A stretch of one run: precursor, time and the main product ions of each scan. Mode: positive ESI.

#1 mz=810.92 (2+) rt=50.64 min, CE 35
Ion m/z,I(rel)
666.04,14
680.06,53
680.96,3
722.62,14
727.73,4
736.58,100
737.44,7
787.80,10
788.57,10
793.23,8
801.69,4
994.47,5
1065.45,8
1066.47,4
1164.54,19
1165.56,9
1221.57,6
1222.60,4

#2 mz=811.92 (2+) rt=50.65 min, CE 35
Ion m/z,I(rel)
308.17,3
666.32,14
667.08,6
680.33,51
681.07,19
722.88,13
723.61,7
727.85,4
728.57,4
736.87,100
737.58,45
788.62,23
789.50,3
793.71,10
802.23,9
995.45,3
1065.48,4
1066.51,8
1067.50,4
1164.58,8
1165.57,19
1166.54,8
1222.58,8
1223.53,4

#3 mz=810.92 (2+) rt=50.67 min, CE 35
Ion m/z,I(rel)
308.28,4
665.86,14
666.50,10
679.85,50
680.49,37
722.60,20
727.70,7
736.36,100
737.01,68
788.15,27
793.22,13
794.03,5
801.64,7
994.45,5
1065.46,10
1066.50,5
1164.54,26
1165.55,15
1221.53,12
1222.58,7

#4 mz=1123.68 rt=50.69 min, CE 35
Ion m/z,I(rel)
994.61,7
1037.67,4
1065.59,100
1095.63,4
1105.66,23

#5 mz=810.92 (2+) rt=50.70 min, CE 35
Ion m/z,I(rel)
666.11,13
679.88,36
680.50,25
722.65,15
727.71,4
736.60,100
737.47,7
788.14,18
792.83,4
793.59,8
801.67,4
994.57,4
1065.49,9
1066.52,4
1164.54,18
1165.57,10
1221.56,8
1222.62,5

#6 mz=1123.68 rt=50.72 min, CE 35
Ion m/z,I(rel)
994.67,8
1037.65,4
1065.62,100
1095.63,4
1105.67,24

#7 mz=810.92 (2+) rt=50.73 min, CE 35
Ion m/z,I(rel)
308.12,4
666.07,25
679.85,54
680.50,40
722.71,25
727.73,7
736.37,100
737.00,72
788.13,27
792.80,5
793.56,11
801.60,6
994.48,6
1065.48,11
1066.51,6
1164.56,30
1165.60,14
1221.55,11
1222.62,6

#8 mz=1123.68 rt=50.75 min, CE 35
Ion m/z,I(rel)
994.63,7
1037.68,4
1065.65,100
1066.60,3
1095.64,3
1105.64,24

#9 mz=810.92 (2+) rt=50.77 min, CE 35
Ion m/z,I(rel)
666.10,13
680.06,52
681.05,5
722.59,15
727.71,4
736.59,100
737.48,8
788.18,19
793.20,8
801.66,4
994.41,4
1065.50,6
1066.53,4
1164.54,17
1165.58,11
1221.59,7
1222.63,4

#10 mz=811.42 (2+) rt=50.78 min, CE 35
Ion m/z,I(rel)
308.19,4
456.25,3
666.12,19
667.05,3
679.82,37
680.54,50
722.42,9
723.09,14
727.82,6
736.35,68
737.02,100
737.98,4
788.18,27
789.05,6
793.26,10
794.05,6
801.76,10
994.43,6
995.47,4
1065.46,9
1066.48,6
1164.56,22
1165.57,16
1166.60,5
1221.55,9
1222.56,7

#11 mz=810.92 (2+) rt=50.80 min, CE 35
Ion m/z,I(rel)
308.29,4
456.28,3
666.07,24
679.85,52
680.51,34
722.37,13
723.03,11
727.96,7
736.36,100
736.99,66
788.09,28
793.22,10
794.00,5
801.64,5
994.44,7
1065.49,12
1066.49,6
1164.54,27
1165.56,16
1221.54,11
1222.58,7

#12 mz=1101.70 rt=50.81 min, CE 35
Ion m/z,I(rel)
339.19,5
391.19,4
485.31,18
486.24,9
504.27,4
607.30,10
647.34,27
665.30,100
745.33,4
891.46,7
892.46,7
970.53,5
988.54,4
1043.41,16
1083.67,30

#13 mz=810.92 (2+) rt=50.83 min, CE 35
Ion m/z,I(rel)
308.13,4
666.10,22
679.85,57
680.51,34
722.60,25
727.73,8
736.39,100
737.00,65
788.16,28
793.17,13
794.01,5
802.11,3
994.41,7
1065.49,11
1066.52,6
1164.53,27
1165.56,16
1221.56,12
1222.54,7

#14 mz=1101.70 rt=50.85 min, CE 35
Ion m/z,I(rel)
339.13,6
485.30,17
486.29,8
504.22,5
607.36,9
632.27,3
647.30,27
665.26,100
745.35,3
891.43,6
892.47,7
970.43,5
988.43,3
1043.48,14
1083.56,25

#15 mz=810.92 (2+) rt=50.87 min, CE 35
Ion m/z,I(rel)
666.14,15
680.06,51
680.98,4
722.69,15
728.06,4
736.56,100
737.46,7
787.84,10
788.51,9
792.84,4
793.63,7
994.45,4
1065.49,8
1066.50,3
1164.52,19
1165.60,11
1221.56,6
1222.56,5

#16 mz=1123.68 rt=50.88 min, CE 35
Ion m/z,I(rel)
994.59,8
1037.64,4
1065.61,100
1066.69,4
1095.64,4
1105.62,24

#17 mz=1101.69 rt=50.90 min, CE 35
Ion m/z,I(rel)
339.26,6
357.10,3
391.31,4
485.30,21
486.24,9
504.21,5
607.31,10
632.36,4
647.29,31
665.31,100
875.47,4
891.41,8
892.37,6
970.49,5
988.49,6
1043.43,18
1083.63,33

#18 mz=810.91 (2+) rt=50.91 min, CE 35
Ion m/z,I(rel)
308.25,3
439.26,5
456.27,3
538.35,3
666.06,24
680.10,97
722.60,24
727.61,4
736.35,100
737.03,73
787.88,15
788.62,15
793.17,14
793.95,4
801.68,6
994.49,6
995.51,4
1065.44,13
1066.50,10
1164.47,30
1165.51,17
1166.56,4
1221.59,12
1222.58,10

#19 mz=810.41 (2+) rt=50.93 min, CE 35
Ion m/z,I(rel)
666.11,11
680.13,50
722.61,11
728.05,4
736.64,100
788.09,18
793.32,7
801.76,4
994.47,4
1065.51,7
1164.54,17
1165.57,8
1221.54,7
1222.54,4

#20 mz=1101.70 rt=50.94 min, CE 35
Ion m/z,I(rel)
339.16,6
372.19,3
485.32,21
486.37,8
504.25,5
514.25,3
536.27,3
598.38,3
607.35,9
632.37,3
647.28,31
665.30,100
745.37,3
891.46,8
892.44,5
970.52,7
988.49,4
1043.45,19
1073.54,3
1083.60,35

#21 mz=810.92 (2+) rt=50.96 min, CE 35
Ion m/z,I(rel)
665.86,8
666.49,6
680.06,53
680.94,4
722.65,11
727.74,3
736.58,100
737.53,4
787.89,10
788.56,9
792.91,5
793.62,6
994.44,4
1065.45,7
1066.46,3
1164.53,19
1165.57,9
1221.55,7
1222.57,4

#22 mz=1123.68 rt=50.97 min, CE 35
Ion m/z,I(rel)
994.59,7
1037.62,4
1065.60,100
1066.71,4
1095.66,3
1105.66,24

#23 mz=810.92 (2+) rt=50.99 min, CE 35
Ion m/z,I(rel)
308.21,3
666.11,14
680.07,55
680.98,4
722.64,14
727.64,6
736.59,100
737.47,8
788.14,16
793.17,7
794.02,4
801.71,4
994.46,4
1065.49,7
1164.51,17
1165.55,9
1221.53,7
1222.62,5

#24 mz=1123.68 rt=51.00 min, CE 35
Ion m/z,I(rel)
994.59,7
1037.65,4
1065.61,100
1066.60,3
1095.65,3
1105.66,25

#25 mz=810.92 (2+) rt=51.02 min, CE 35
Ion m/z,I(rel)
308.19,4
555.28,3
665.85,17
666.49,9
680.03,81
680.97,7
722.39,13
723.06,13
727.70,6
728.48,3
736.37,100
737.00,65
787.91,14
788.57,14
792.79,3
793.55,12
801.73,4
994.45,6
995.52,4
1065.52,12
1066.52,5
1164.51,25
1165.55,15
1221.52,11
1222.61,6

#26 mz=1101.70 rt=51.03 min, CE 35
Ion m/z,I(rel)
339.26,6
391.30,3
485.29,20
486.22,9
504.39,5
598.31,3
607.32,10
632.38,4
647.30,30
665.28,100
745.30,3
891.40,7
892.44,6
970.44,6
988.41,4
1043.55,16
1083.65,32

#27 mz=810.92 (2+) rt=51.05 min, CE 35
Ion m/z,I(rel)
308.28,5
456.20,3
665.93,18
666.66,9
679.86,53
680.50,34
722.65,20
727.51,5
728.15,6
736.37,100
737.01,70
788.10,31
788.99,4
792.87,5
793.61,9
801.40,4
802.00,4
994.36,6
1065.47,12
1066.53,7
1164.55,28
1165.57,15
1166.67,3
1221.57,11
1222.59,6

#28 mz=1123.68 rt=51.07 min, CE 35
Ion m/z,I(rel)
994.60,8
1037.64,4
1065.62,100
1066.69,3
1095.64,4
1105.64,25

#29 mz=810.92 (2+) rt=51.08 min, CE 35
Ion m/z,I(rel)
308.17,4
456.20,4
538.31,3
666.10,25
671.20,3
679.87,56
680.47,36
722.61,21
727.71,9
736.38,100
736.99,70
788.12,31
792.86,6
793.61,14
801.60,5
994.45,6
1065.49,13
1066.49,6
1164.55,32
1165.60,14
1221.55,11
1222.59,7

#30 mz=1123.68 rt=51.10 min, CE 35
Ion m/z,I(rel)
994.63,7
1037.66,4
1065.66,100
1066.73,4
1095.66,4
1105.69,24

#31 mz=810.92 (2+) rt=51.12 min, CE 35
Ion m/z,I(rel)
665.89,8
666.52,6
680.07,50
681.02,4
722.65,14
727.75,4
736.58,100
737.49,8
788.15,18
792.79,3
793.58,5
801.75,3
994.44,4
1065.54,7
1066.48,4
1164.53,16
1165.54,8
1221.56,7
1222.53,4

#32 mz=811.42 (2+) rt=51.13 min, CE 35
Ion m/z,I(rel)
666.18,12
680.14,54
681.06,8
722.70,13
728.08,4
736.67,100
737.51,15
788.20,18
789.04,4
793.21,9
794.06,5
801.77,5
994.45,3
1065.51,6
1066.54,4
1164.55,14
1165.60,11
1166.59,3
1221.56,6
1222.59,5

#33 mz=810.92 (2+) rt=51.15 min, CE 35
Ion m/z,I(rel)
666.08,14
680.07,49
681.00,3
722.62,13
727.69,5
736.59,100
737.45,7
787.87,10
788.48,8
793.13,6
793.99,4
994.45,4
1065.51,7
1066.53,4
1164.51,16
1165.55,9
1221.56,6
1222.60,4

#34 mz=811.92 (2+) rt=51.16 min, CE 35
Ion m/z,I(rel)
666.31,16
667.07,6
680.29,48
681.02,28
722.87,14
723.58,8
728.17,6
736.82,100
737.52,59
788.59,27
789.55,5
793.65,10
794.57,4
802.24,12
995.48,4
1065.61,6
1066.54,8
1067.53,3
1164.49,7
1165.55,20
1166.59,9
1221.57,4
1222.62,8
1223.64,4

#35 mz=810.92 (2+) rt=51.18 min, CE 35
Ion m/z,I(rel)
666.16,16
679.87,32
680.50,23
722.75,15
727.73,5
736.59,100
737.46,7
788.11,17
792.84,4
793.62,7
994.50,4
1065.46,9
1066.50,4
1164.53,17
1165.57,9
1221.59,7
1222.60,4

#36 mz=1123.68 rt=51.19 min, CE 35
Ion m/z,I(rel)
994.60,8
1037.60,4
1065.63,100
1066.59,4
1095.59,4
1105.68,27

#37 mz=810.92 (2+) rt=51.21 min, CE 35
Ion m/z,I(rel)
666.06,14
680.07,49
680.97,5
722.60,14
727.78,4
736.60,100
737.46,9
787.86,10
788.53,10
793.18,11
801.67,4
994.41,4
1065.50,6
1066.50,4
1164.55,17
1165.54,9
1221.59,6
1222.58,5

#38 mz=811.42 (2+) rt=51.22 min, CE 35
Ion m/z,I(rel)
666.17,15
679.84,23
680.57,38
722.42,6
723.11,11
727.98,6
736.67,100
737.52,20
788.24,18
789.07,4
793.20,7
794.08,5
801.79,6
994.47,4
1065.50,6
1066.53,6
1164.51,15
1165.57,12
1166.58,4
1221.54,5
1222.55,6

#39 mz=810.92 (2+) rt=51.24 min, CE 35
Ion m/z,I(rel)
308.25,4
456.26,3
538.23,4
666.09,24
671.17,3
680.06,87
680.99,8
722.40,11
723.12,11
727.35,3
728.05,7
736.36,100
737.04,71
788.12,31
788.97,4
793.25,12
793.93,5
801.72,8
994.47,6
995.59,3
1065.46,13
1066.55,7
1164.55,30
1165.57,14
1221.55,10
1222.54,5

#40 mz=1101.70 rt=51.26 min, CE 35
Ion m/z,I(rel)
339.25,6
391.29,3
485.31,19
486.33,7
504.36,4
607.29,10
647.26,27
665.30,100
745.33,3
891.36,8
892.46,6
970.49,5
988.45,4
1043.42,17
1083.62,32

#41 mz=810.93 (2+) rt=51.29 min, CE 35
Ion m/z,I(rel)
308.21,4
665.90,15
666.52,11
679.87,52
680.51,34
722.69,22
727.76,9
736.38,100
736.98,70
788.11,27
792.85,6
793.60,10
801.89,5
994.45,6
1065.52,11
1066.51,5
1164.54,27
1165.54,13
1221.56,11
1222.61,6

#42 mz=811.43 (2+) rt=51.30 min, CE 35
Ion m/z,I(rel)
666.14,13
680.14,51
681.08,8
722.72,13
727.74,4
736.66,100
737.44,20
787.84,7
788.58,14
793.21,7
794.09,5
801.86,7
994.49,4
1065.47,7
1066.49,5
1164.53,15
1165.53,12
1166.57,3
1221.60,6
1222.62,5

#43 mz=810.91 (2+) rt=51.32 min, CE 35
Ion m/z,I(rel)
666.07,14
680.07,53
681.03,4
722.62,15
728.05,4
736.61,100
737.48,8
787.86,11
788.59,8
793.25,7
794.04,4
994.45,4
1065.52,9
1066.51,3
1164.59,19
1165.57,10
1221.58,8
1222.57,5

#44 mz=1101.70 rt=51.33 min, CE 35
Ion m/z,I(rel)
339.22,6
485.28,19
486.31,9
504.34,4
514.34,3
607.33,12
632.42,3
647.32,27
665.26,100
891.40,8
892.49,6
970.51,5
988.43,4
1043.51,18
1083.62,32

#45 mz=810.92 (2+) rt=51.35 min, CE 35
Ion m/z,I(rel)
308.15,4
666.04,22
679.86,53
680.50,35
722.38,12
723.06,13
727.70,8
736.38,100
736.98,72
787.90,17
788.53,15
792.80,5
793.44,9
794.06,5
801.65,5
994.43,7
995.47,3
1065.48,12
1066.48,6
1164.52,28
1165.54,14
1221.58,12
1222.60,6

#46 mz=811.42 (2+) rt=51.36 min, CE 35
Ion m/z,I(rel)
666.12,16
680.11,51
681.01,11
722.69,11
727.76,4
728.61,3
736.64,100
737.48,20
787.85,9
788.57,14
793.18,7
794.08,5
801.75,6
994.40,3
1065.51,7
1066.51,5
1164.56,17
1165.59,12
1166.61,4
1221.53,6
1222.60,6

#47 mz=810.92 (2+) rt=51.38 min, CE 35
Ion m/z,I(rel)
665.88,10
666.51,6
679.82,33
680.48,28
722.65,14
727.72,4
736.57,100
737.51,9
788.14,19
793.23,8
793.97,3
801.69,3
994.43,4
1065.48,8
1066.51,5
1164.53,19
1165.56,10
1221.61,6
1222.60,4

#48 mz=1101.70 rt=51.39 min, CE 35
Ion m/z,I(rel)
339.25,5
485.30,18
486.33,7
504.33,4
607.28,9
632.21,4
647.30,28
665.31,100
745.25,3
834.47,3
891.40,7
892.39,6
970.59,4
988.54,4
1043.42,17
1073.48,3
1083.66,29

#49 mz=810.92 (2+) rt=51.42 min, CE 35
Ion m/z,I(rel)
666.11,13
679.89,29
680.52,22
722.40,8
723.03,6
727.72,4
736.64,100
788.08,19
793.19,8
793.99,3
994.44,4
1065.47,7
1066.50,4
1164.54,15
1165.55,8
1221.55,8
1222.58,4

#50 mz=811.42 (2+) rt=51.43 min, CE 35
Ion m/z,I(rel)
666.16,13
680.16,53
680.98,7
722.69,12
727.78,4
736.68,100
737.50,15
788.21,17
789.03,3
793.41,5
794.10,4
802.03,5
994.45,4
1065.52,7
1066.54,4
1164.54,13
1165.59,12
1166.57,4
1221.57,6
1222.62,6

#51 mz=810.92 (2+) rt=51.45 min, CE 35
Ion m/z,I(rel)
308.21,4
456.24,3
665.88,16
666.57,13
671.71,3
679.87,56
680.50,42
722.62,25
727.69,8
736.38,100
737.01,81
788.14,34
789.02,3
792.76,5
793.72,14
801.66,6
994.45,7
1065.50,14
1066.52,6
1164.53,30
1165.55,17
1166.51,3
1221.59,11
1222.63,7

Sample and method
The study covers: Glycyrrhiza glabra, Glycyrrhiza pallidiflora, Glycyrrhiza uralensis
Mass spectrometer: LTQ-FT (Thermo Fisher Scientific)
Run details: organism: Glycyrrhiza pallidiflora; tissue: leaf; isolate: KDRI2022_SE34_GP0001
Dataset: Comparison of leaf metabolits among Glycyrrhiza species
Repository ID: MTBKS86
